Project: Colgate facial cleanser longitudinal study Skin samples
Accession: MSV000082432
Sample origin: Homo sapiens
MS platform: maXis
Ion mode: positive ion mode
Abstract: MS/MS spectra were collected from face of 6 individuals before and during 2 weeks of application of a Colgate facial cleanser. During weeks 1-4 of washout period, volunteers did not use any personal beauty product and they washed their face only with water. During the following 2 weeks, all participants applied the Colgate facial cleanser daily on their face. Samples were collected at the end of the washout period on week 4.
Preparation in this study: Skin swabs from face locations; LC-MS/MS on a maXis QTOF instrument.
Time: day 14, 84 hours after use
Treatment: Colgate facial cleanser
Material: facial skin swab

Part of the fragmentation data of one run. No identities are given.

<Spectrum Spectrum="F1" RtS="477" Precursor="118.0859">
<ms2>
<p mz="98.9487" intensity="0.186"/>
<p mz="118.0853" intensity="1.000"/>
</ms2>
</Spectrum>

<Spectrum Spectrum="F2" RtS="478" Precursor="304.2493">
<ms2>
<p mz="91.0545" intensity="0.073"/>
<p mz="93.0690" intensity="0.088"/>
<p mz="95.0851" intensity="0.048"/>
<p mz="107.0667" intensity="0.051"/>
<p mz="123.0781" intensity="0.061"/>
<p mz="125.0963" intensity="0.073"/>
<p mz="157.0970" intensity="0.061"/>
<p mz="163.1523" intensity="0.049"/>
<p mz="165.1653" intensity="0.056"/>
<p mz="169.0832" intensity="0.073"/>
<p mz="171.0977" intensity="0.054"/>
<p mz="173.1251" intensity="0.055"/>
<p mz="195.0895" intensity="0.048"/>
<p mz="221.1521" intensity="0.045"/>
<p mz="235.1594" intensity="0.054"/>
<p mz="235.1842" intensity="0.087"/>
<p mz="267.1552" intensity="0.054"/>
<p mz="304.2469" intensity="1.000"/>
</ms2>
</Spectrum>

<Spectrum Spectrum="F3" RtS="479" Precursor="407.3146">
<ms2>
<p mz="149.0655" intensity="0.229"/>
<p mz="170.1127" intensity="0.174"/>
<p mz="191.0027" intensity="0.287"/>
<p mz="221.1759" intensity="0.205"/>
<p mz="237.2319" intensity="0.151"/>
<p mz="241.2172" intensity="0.880"/>
<p mz="243.0521" intensity="0.240"/>
<p mz="284.2415" intensity="0.205"/>
<p mz="344.1699" intensity="0.202"/>
<p mz="362.1827" intensity="0.171"/>
<p mz="362.2034" intensity="0.136"/>
<p mz="363.1701" intensity="0.229"/>
<p mz="364.1859" intensity="0.194"/>
<p mz="365.1981" intensity="0.132"/>
<p mz="366.1986" intensity="0.163"/>
<p mz="405.2908" intensity="0.388"/>
<p mz="405.3295" intensity="0.213"/>
<p mz="407.3188" intensity="1.000"/>
</ms2>
</Spectrum>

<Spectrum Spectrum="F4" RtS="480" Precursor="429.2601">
<ms2>
<p mz="123.0399" intensity="0.059"/>
<p mz="123.1204" intensity="0.043"/>
<p mz="165.0862" intensity="0.038"/>
<p mz="225.1654" intensity="0.040"/>
<p mz="261.2614" intensity="0.042"/>
<p mz="287.2510" intensity="0.041"/>
<p mz="303.2254" intensity="0.040"/>
<p mz="304.2449" intensity="0.049"/>
<p mz="324.3254" intensity="0.128"/>
<p mz="368.3179" intensity="0.038"/>
<p mz="370.2971" intensity="0.036"/>
<p mz="389.0052" intensity="0.067"/>
<p mz="411.2294" intensity="0.039"/>
<p mz="426.4304" intensity="0.038"/>
<p mz="427.1957" intensity="0.038"/>
<p mz="427.3088" intensity="0.042"/>
<p mz="427.3362" intensity="0.067"/>
<p mz="429.2585" intensity="1.000"/>
</ms2>
</Spectrum>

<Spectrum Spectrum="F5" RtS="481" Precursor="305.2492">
<ms2>
<p mz="121.0996" intensity="0.299"/>
<p mz="123.1120" intensity="0.222"/>
<p mz="175.1419" intensity="0.273"/>
<p mz="232.0992" intensity="0.167"/>
<p mz="265.2143" intensity="0.162"/>
<p mz="267.8477" intensity="0.094"/>
<p mz="269.2151" intensity="0.282"/>
<p mz="274.1623" intensity="0.205"/>
<p mz="282.0356" intensity="0.385"/>
<p mz="303.3117" intensity="0.278"/>
<p mz="305.2503" intensity="1.000"/>
</ms2>
</Spectrum>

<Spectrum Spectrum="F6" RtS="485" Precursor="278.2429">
<ms2>
<p mz="81.0738" intensity="0.175"/>
<p mz="109.1034" intensity="0.124"/>
<p mz="179.1804" intensity="0.160"/>
<p mz="184.9046" intensity="0.129"/>
<p mz="191.0808" intensity="0.117"/>
<p mz="233.1213" intensity="0.140"/>
<p mz="278.2410" intensity="1.000"/>
</ms2>
</Spectrum>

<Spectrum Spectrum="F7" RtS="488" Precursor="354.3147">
<ms2>
<p mz="108.0528" intensity="0.270"/>
<p mz="121.0653" intensity="0.175"/>
<p mz="131.0894" intensity="0.201"/>
<p mz="192.1077" intensity="0.228"/>
<p mz="230.1342" intensity="0.221"/>
<p mz="242.8544" intensity="0.228"/>
<p mz="251.1144" intensity="0.243"/>
<p mz="253.1442" intensity="0.201"/>
<p mz="293.2768" intensity="0.144"/>
<p mz="295.1474" intensity="0.182"/>
<p mz="304.2479" intensity="0.186"/>
<p mz="324.3264" intensity="0.213"/>
<p mz="331.2942" intensity="1.000"/>
<p mz="332.2944" intensity="0.308"/>
<p mz="333.3002" intensity="0.186"/>
<p mz="349.3079" intensity="0.270"/>
<p mz="350.3153" intensity="0.281"/>
<p mz="351.3001" intensity="0.186"/>
</ms2>
</Spectrum>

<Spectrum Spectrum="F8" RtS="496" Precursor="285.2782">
<ms2>
<p mz="94.0792" intensity="0.120"/>
<p mz="116.9685" intensity="0.131"/>
<p mz="125.0957" intensity="0.083"/>
<p mz="167.1378" intensity="0.071"/>
<p mz="189.1308" intensity="0.096"/>
<p mz="226.9013" intensity="0.040"/>
<p mz="229.2018" intensity="0.116"/>
<p mz="230.2208" intensity="0.069"/>
<p mz="242.2865" intensity="0.111"/>
<p mz="248.1660" intensity="0.089"/>
<p mz="266.2297" intensity="0.126"/>
<p mz="267.1913" intensity="0.089"/>
<p mz="285.2754" intensity="1.000"/>
</ms2>
</Spectrum>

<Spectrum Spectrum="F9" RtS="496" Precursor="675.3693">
<ms2>
<p mz="115.0793" intensity="0.142"/>
<p mz="169.0202" intensity="0.081"/>
<p mz="177.1217" intensity="0.067"/>
<p mz="181.1202" intensity="0.076"/>
<p mz="204.1528" intensity="0.092"/>
<p mz="233.1657" intensity="0.078"/>
<p mz="235.1479" intensity="0.069"/>
<p mz="240.2276" intensity="0.069"/>
<p mz="291.2227" intensity="0.092"/>
<p mz="309.1268" intensity="0.069"/>
<p mz="381.1805" intensity="0.075"/>
<p mz="399.2734" intensity="0.069"/>
<p mz="423.2933" intensity="0.072"/>
<p mz="555.4353" intensity="0.128"/>
<p mz="595.4814" intensity="0.155"/>
<p mz="672.1378" intensity="0.109"/>
<p mz="673.4584" intensity="0.101"/>
<p mz="675.3743" intensity="1.000"/>
</ms2>
</Spectrum>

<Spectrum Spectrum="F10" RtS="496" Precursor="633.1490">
<ms2>
<p mz="103.0740" intensity="0.100"/>
<p mz="127.1507" intensity="0.139"/>
<p mz="177.1130" intensity="0.091"/>
<p mz="179.0635" intensity="0.100"/>
<p mz="224.0612" intensity="0.101"/>
<p mz="261.1384" intensity="0.095"/>
<p mz="341.1908" intensity="0.095"/>
<p mz="357.0601" intensity="0.170"/>
<p mz="367.1807" intensity="0.101"/>
<p mz="371.0847" intensity="0.091"/>
<p mz="372.0943" intensity="0.101"/>
<p mz="373.0984" intensity="0.106"/>
<p mz="374.0856" intensity="0.116"/>
<p mz="419.3272" intensity="0.093"/>
<p mz="631.3467" intensity="0.096"/>
<p mz="631.4128" intensity="0.168"/>
<p mz="631.4678" intensity="0.198"/>
<p mz="633.1461" intensity="1.000"/>
</ms2>
</Spectrum>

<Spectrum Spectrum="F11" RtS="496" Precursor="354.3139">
<ms2>
<p mz="97.1035" intensity="0.091"/>
<p mz="122.1074" intensity="0.100"/>
<p mz="148.0771" intensity="0.089"/>
<p mz="161.0207" intensity="0.143"/>
<p mz="191.1068" intensity="0.115"/>
<p mz="219.1016" intensity="0.089"/>
<p mz="230.1394" intensity="0.235"/>
<p mz="235.2064" intensity="0.112"/>
<p mz="257.0959" intensity="0.077"/>
<p mz="291.1890" intensity="0.091"/>
<p mz="293.2562" intensity="0.093"/>
<p mz="295.2564" intensity="0.082"/>
<p mz="312.2991" intensity="0.108"/>
<p mz="313.2915" intensity="0.077"/>
<p mz="322.3207" intensity="0.094"/>
<p mz="331.3038" intensity="1.000"/>
<p mz="332.3009" intensity="0.077"/>
<p mz="354.3162" intensity="0.467"/>
</ms2>
</Spectrum>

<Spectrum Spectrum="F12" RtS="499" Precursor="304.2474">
<ms2>
<p mz="207.8778" intensity="0.161"/>
<p mz="218.0729" intensity="0.085"/>
<p mz="262.7074" intensity="0.020"/>
<p mz="262.8062" intensity="0.074"/>
<p mz="287.1830" intensity="0.147"/>
<p mz="304.2516" intensity="1.000"/>
</ms2>
</Spectrum>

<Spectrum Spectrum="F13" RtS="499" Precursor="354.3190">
<ms2>
<p mz="89.0387" intensity="0.496"/>
<p mz="97.0972" intensity="0.482"/>
<p mz="98.1034" intensity="1.000"/>
<p mz="117.0741" intensity="0.893"/>
<p mz="185.1476" intensity="0.397"/>
<p mz="191.1718" intensity="0.347"/>
<p mz="193.1917" intensity="0.837"/>
<p mz="206.2009" intensity="0.326"/>
<p mz="207.1310" intensity="0.425"/>
<p mz="227.1952" intensity="0.362"/>
<p mz="276.2699" intensity="0.340"/>
<p mz="291.2730" intensity="0.603"/>
<p mz="293.2770" intensity="0.397"/>
<p mz="294.2914" intensity="0.354"/>
<p mz="311.3288" intensity="0.347"/>
<p mz="331.2880" intensity="0.440"/>
<p mz="332.2985" intensity="0.525"/>
<p mz="341.3134" intensity="0.340"/>
</ms2>
</Spectrum>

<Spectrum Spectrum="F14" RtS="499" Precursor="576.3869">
<ms2>
<p mz="111.0406" intensity="0.125"/>
<p mz="133.0926" intensity="0.139"/>
<p mz="155.1847" intensity="0.219"/>
<p mz="166.0866" intensity="0.143"/>
<p mz="235.0940" intensity="0.113"/>
<p mz="254.1117" intensity="0.147"/>
<p mz="268.0788" intensity="0.125"/>
<p mz="326.2510" intensity="0.139"/>
<p mz="334.1837" intensity="0.115"/>
<p mz="337.3102" intensity="0.225"/>
<p mz="342.3356" intensity="0.115"/>
<p mz="351.1937" intensity="0.162"/>
<p mz="371.2992" intensity="0.117"/>
<p mz="469.3274" intensity="0.123"/>
<p mz="471.3271" intensity="0.147"/>
<p mz="551.3282" intensity="0.117"/>
<p mz="574.4291" intensity="0.201"/>
<p mz="576.3874" intensity="1.000"/>
</ms2>
</Spectrum>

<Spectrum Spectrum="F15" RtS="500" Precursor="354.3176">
<ms2>
<p mz="125.1348" intensity="0.197"/>
<p mz="132.0415" intensity="0.249"/>
<p mz="139.1122" intensity="0.253"/>
<p mz="161.1294" intensity="0.253"/>
<p mz="168.1471" intensity="0.237"/>
<p mz="199.1758" intensity="0.253"/>
<p mz="230.1418" intensity="0.478"/>
<p mz="235.0827" intensity="0.173"/>
<p mz="291.2648" intensity="0.241"/>
<p mz="294.2796" intensity="0.197"/>
<p mz="307.2596" intensity="0.277"/>
<p mz="310.3214" intensity="0.205"/>
<p mz="311.2817" intensity="0.221"/>
<p mz="327.3006" intensity="0.181"/>
<p mz="331.3021" intensity="0.823"/>
<p mz="338.3388" intensity="0.253"/>
<p mz="341.1530" intensity="0.281"/>
<p mz="354.3127" intensity="1.000"/>
</ms2>
</Spectrum>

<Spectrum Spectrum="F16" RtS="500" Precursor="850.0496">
<ms2>
<p mz="80.9524" intensity="0.055"/>
<p mz="256.9596" intensity="0.054"/>
<p mz="294.1692" intensity="0.048"/>
<p mz="299.9225" intensity="0.051"/>
<p mz="341.9095" intensity="0.055"/>
<p mz="389.2892" intensity="0.060"/>
<p mz="389.9346" intensity="0.047"/>
<p mz="451.3215" intensity="0.047"/>
<p mz="563.9704" intensity="0.065"/>
<p mz="584.0109" intensity="0.051"/>
<p mz="635.9669" intensity="0.054"/>
<p mz="655.9830" intensity="0.047"/>
<p mz="675.9861" intensity="0.117"/>
<p mz="807.9991" intensity="1.000"/>
<p mz="809.0126" intensity="0.230"/>
<p mz="810.0077" intensity="0.082"/>
<p mz="847.5891" intensity="0.107"/>
<p mz="850.0500" intensity="0.302"/>
</ms2>
</Spectrum>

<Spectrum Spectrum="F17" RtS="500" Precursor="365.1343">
<ms2>
<p mz="101.0423" intensity="0.102"/>
<p mz="139.1493" intensity="0.334"/>
<p mz="153.8392" intensity="0.166"/>
<p mz="171.1301" intensity="0.190"/>
<p mz="225.1531" intensity="0.176"/>
<p mz="251.1252" intensity="0.141"/>
<p mz="283.1113" intensity="0.239"/>
<p mz="307.1489" intensity="0.042"/>
<p mz="322.3840" intensity="0.067"/>
<p mz="363.1262" intensity="0.063"/>
<p mz="363.2172" intensity="0.197"/>
<p mz="365.1305" intensity="1.000"/>
</ms2>
</Spectrum>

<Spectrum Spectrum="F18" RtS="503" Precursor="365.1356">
<ms2>
<p mz="155.1023" intensity="0.033"/>
<p mz="197.0595" intensity="0.069"/>
<p mz="243.0924" intensity="0.077"/>
<p mz="247.1288" intensity="0.078"/>
<p mz="263.1941" intensity="0.104"/>
<p mz="282.9414" intensity="0.071"/>
<p mz="302.2924" intensity="0.083"/>
<p mz="303.1909" intensity="0.063"/>
<p mz="307.2641" intensity="0.033"/>
<p mz="307.2899" intensity="0.029"/>
<p mz="307.8065" intensity="0.036"/>
<p mz="308.0328" intensity="0.044"/>
<p mz="349.1687" intensity="0.038"/>
<p mz="363.1919" intensity="0.075"/>
<p mz="363.2722" intensity="0.078"/>
<p mz="363.3382" intensity="0.071"/>
<p mz="363.3695" intensity="0.066"/>
<p mz="365.1403" intensity="1.000"/>
</ms2>
</Spectrum>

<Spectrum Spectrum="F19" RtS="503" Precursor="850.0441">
<ms2>
<p mz="105.0921" intensity="0.079"/>
<p mz="215.9695" intensity="0.063"/>
<p mz="228.9102" intensity="0.060"/>
<p mz="250.9279" intensity="0.060"/>
<p mz="276.9863" intensity="0.075"/>
<p mz="299.9330" intensity="0.088"/>
<p mz="353.1989" intensity="0.065"/>
<p mz="359.9416" intensity="0.062"/>
<p mz="411.9402" intensity="0.065"/>
<p mz="416.1399" intensity="0.079"/>
<p mz="429.9671" intensity="0.065"/>
<p mz="563.9738" intensity="0.058"/>
<p mz="675.9932" intensity="0.081"/>
<p mz="808.0043" intensity="1.000"/>
<p mz="809.0021" intensity="0.163"/>
<p mz="846.5938" intensity="0.081"/>
<p mz="847.5989" intensity="0.098"/>
<p mz="850.0407" intensity="0.316"/>
</ms2>
</Spectrum>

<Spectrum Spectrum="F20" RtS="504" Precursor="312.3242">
<ms2>
<p mz="113.0577" intensity="0.125"/>
<p mz="127.0766" intensity="0.175"/>
<p mz="139.1096" intensity="0.127"/>
<p mz="155.1071" intensity="0.116"/>
<p mz="200.0105" intensity="0.104"/>
<p mz="217.1607" intensity="0.123"/>
<p mz="220.2161" intensity="0.172"/>
<p mz="254.1451" intensity="0.109"/>
<p mz="266.2529" intensity="0.092"/>
<p mz="268.2647" intensity="0.116"/>
<p mz="270.2804" intensity="0.236"/>
<p mz="279.0384" intensity="0.127"/>
<p mz="312.3286" intensity="1.000"/>
</ms2>
</Spectrum>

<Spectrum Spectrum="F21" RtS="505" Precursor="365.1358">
<ms2>
<p mz="96.0554" intensity="0.130"/>
<p mz="163.1422" intensity="0.079"/>
<p mz="177.1262" intensity="0.048"/>
<p mz="179.1761" intensity="0.048"/>
<p mz="265.2564" intensity="0.079"/>
<p mz="283.1473" intensity="0.077"/>
<p mz="303.1953" intensity="0.050"/>
<p mz="305.1324" intensity="0.051"/>
<p mz="316.9272" intensity="0.063"/>
<p mz="320.1044" intensity="0.053"/>
<p mz="359.1912" intensity="0.104"/>
<p mz="363.2466" intensity="0.047"/>
<p mz="363.4097" intensity="0.014"/>
<p mz="365.1360" intensity="1.000"/>
</ms2>
</Spectrum>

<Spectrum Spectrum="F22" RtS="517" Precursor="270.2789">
<ms2>
<p mz="151.1136" intensity="0.215"/>
<p mz="233.2291" intensity="0.109"/>
<p mz="247.2274" intensity="0.132"/>
<p mz="251.1700" intensity="0.130"/>
<p mz="254.2670" intensity="0.130"/>
<p mz="270.2753" intensity="1.000"/>
</ms2>
</Spectrum>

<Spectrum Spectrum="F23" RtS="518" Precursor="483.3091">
<ms2>
<p mz="115.0700" intensity="0.035"/>
<p mz="128.0707" intensity="0.066"/>
<p mz="145.0460" intensity="0.055"/>
<p mz="163.0804" intensity="0.038"/>
<p mz="228.1519" intensity="0.043"/>
<p mz="257.1558" intensity="0.054"/>
<p mz="259.1847" intensity="0.044"/>
<p mz="300.2290" intensity="0.049"/>
<p mz="307.1713" intensity="0.046"/>
<p mz="311.1929" intensity="0.039"/>
<p mz="315.1248" intensity="0.040"/>
<p mz="396.0614" intensity="0.053"/>
<p mz="424.2310" intensity="0.046"/>
<p mz="427.3463" intensity="0.042"/>
<p mz="480.5544" intensity="0.040"/>
<p mz="481.2836" intensity="0.038"/>
<p mz="481.3696" intensity="0.052"/>
<p mz="483.3046" intensity="1.000"/>
</ms2>
</Spectrum>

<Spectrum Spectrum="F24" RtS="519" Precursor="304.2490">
<ms2>
<p mz="212.2217" intensity="0.091"/>
<p mz="249.1532" intensity="0.089"/>
<p mz="260.2038" intensity="0.145"/>
<p mz="300.9611" intensity="0.054"/>
<p mz="304.2480" intensity="1.000"/>
</ms2>
</Spectrum>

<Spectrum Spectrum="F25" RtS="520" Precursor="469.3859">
<ms2>
<p mz="97.0983" intensity="0.177"/>
<p mz="147.1161" intensity="0.159"/>
<p mz="193.0832" intensity="0.166"/>
<p mz="195.0964" intensity="0.148"/>
<p mz="197.1537" intensity="0.379"/>
<p mz="238.0818" intensity="0.155"/>
<p mz="269.2748" intensity="0.263"/>
<p mz="293.1445" intensity="0.181"/>
<p mz="301.0876" intensity="0.238"/>
<p mz="363.1803" intensity="0.253"/>
<p mz="379.2308" intensity="0.220"/>
<p mz="426.2224" intensity="0.177"/>
<p mz="451.4292" intensity="0.202"/>
<p mz="466.3723" intensity="0.357"/>
<p mz="467.2120" intensity="0.181"/>
<p mz="467.2547" intensity="0.166"/>
<p mz="467.3359" intensity="0.159"/>
<p mz="469.3905" intensity="1.000"/>
</ms2>
</Spectrum>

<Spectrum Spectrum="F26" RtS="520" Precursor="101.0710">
<ms2>
<p mz="100.0751" intensity="0.107"/>
<p mz="100.9472" intensity="0.302"/>
<p mz="101.0703" intensity="1.000"/>
</ms2>
</Spectrum>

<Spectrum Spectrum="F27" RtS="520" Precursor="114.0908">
<ms2>
<p mz="113.1544" intensity="0.055"/>
<p mz="114.0264" intensity="0.157"/>
<p mz="114.0612" intensity="0.178"/>
<p mz="114.0928" intensity="1.000"/>
</ms2>
</Spectrum>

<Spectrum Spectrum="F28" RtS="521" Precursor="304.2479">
<ms2>
<p mz="95.0888" intensity="0.206"/>
<p mz="136.0608" intensity="0.244"/>
<p mz="274.1045" intensity="0.141"/>
<p mz="276.1690" intensity="0.188"/>
<p mz="302.2056" intensity="0.087"/>
<p mz="304.2461" intensity="1.000"/>
</ms2>
</Spectrum>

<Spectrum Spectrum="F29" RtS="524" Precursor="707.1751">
<ms2>
<p mz="111.1212" intensity="0.138"/>
<p mz="145.0890" intensity="0.117"/>
<p mz="255.0983" intensity="0.109"/>
<p mz="286.0182" intensity="0.169"/>
<p mz="299.0544" intensity="0.094"/>
<p mz="303.0215" intensity="0.146"/>
<p mz="337.1047" intensity="0.226"/>
<p mz="355.0723" intensity="0.169"/>
<p mz="356.0794" intensity="0.103"/>
<p mz="373.0941" intensity="0.189"/>
<p mz="376.1194" intensity="0.131"/>
<p mz="407.3011" intensity="0.092"/>
<p mz="449.1241" intensity="0.177"/>
<p mz="465.3710" intensity="0.112"/>
<p mz="521.1398" intensity="0.100"/>
<p mz="525.4037" intensity="0.112"/>
<p mz="705.5220" intensity="0.255"/>
<p mz="707.1671" intensity="1.000"/>
</ms2>
</Spectrum>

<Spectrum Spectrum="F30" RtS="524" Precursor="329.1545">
<ms2>
<p mz="171.0090" intensity="0.113"/>
<p mz="230.1435" intensity="0.090"/>
<p mz="231.1238" intensity="0.113"/>
<p mz="253.1502" intensity="0.145"/>
<p mz="270.2663" intensity="0.078"/>
<p mz="275.2562" intensity="0.029"/>
<p mz="295.1517" intensity="0.116"/>
<p mz="299.2614" intensity="0.065"/>
<p mz="304.2906" intensity="0.078"/>
<p mz="306.1689" intensity="0.069"/>
<p mz="312.2241" intensity="0.118"/>
<p mz="327.1280" intensity="0.141"/>
<p mz="329.1557" intensity="1.000"/>
</ms2>
</Spectrum>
